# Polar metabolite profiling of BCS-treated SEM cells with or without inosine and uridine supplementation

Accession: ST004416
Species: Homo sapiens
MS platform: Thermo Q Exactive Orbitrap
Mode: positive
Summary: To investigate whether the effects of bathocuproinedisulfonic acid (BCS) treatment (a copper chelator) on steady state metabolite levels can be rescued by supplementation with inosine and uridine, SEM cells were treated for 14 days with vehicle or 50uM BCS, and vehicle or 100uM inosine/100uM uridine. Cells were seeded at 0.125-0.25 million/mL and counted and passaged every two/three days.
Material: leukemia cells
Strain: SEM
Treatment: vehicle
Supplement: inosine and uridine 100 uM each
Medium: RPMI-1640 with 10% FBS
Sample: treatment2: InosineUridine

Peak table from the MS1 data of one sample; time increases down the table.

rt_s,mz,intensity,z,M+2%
159,200.164,3.0e5,-,-
159,172.097,2.8e5,-,-
159,192.069,2.8e5,-,-
159,708.543,2.4e5,-,-
159,72.041,2.4e5,-,-
160,474.291,4.5e5,-,-
160,285.094,4.4e5,-,-
160,133.086,4.0e5,-,-
160,357.087,3.6e5,-,-
160,163.148,3.1e5,-,-
160,240.232,2.4e5,-,-
160,225.148,2.3e5,-,-
160,177.112,2.2e5,-,-
162,336.109,4.5e5,-,-
162,355.721,4.2e5,-,-
162,172.133,4.2e5,-,-
162,171.121,3.4e5,-,-
162,181.159,3.0e5,-,-
162,211.133,2.6e5,-,-
162,102.128,2.4e5,-,-
162,175.148,2.4e5,-,-
162,266.172,2.4e5,-,-
162,231.178,2.3e5,-,-
163,168.123,8.3e5,-,-
163,130.086,5.1e5,-,-
163,433.283,4.1e5,-,-
163,138.091,4.0e5,-,-
163,237.169,3.8e5,-,-
163,270.103,3.7e5,-,-
163,158.154,2.7e5,-,-
163,281.195,2.5e5,-,-
163,170.154,2.4e5,-,-
163,193.122,2.4e5,-,-
164,89.060,4.4e5,-,-
164,239.139,3.9e5,-,-
164,389.256,3.1e5,-,-
164,344.298,3.1e5,-,-
164,411.222,2.9e5,-,-
164,367.196,2.7e5,-,-
164,341.043,2.5e5,-,-
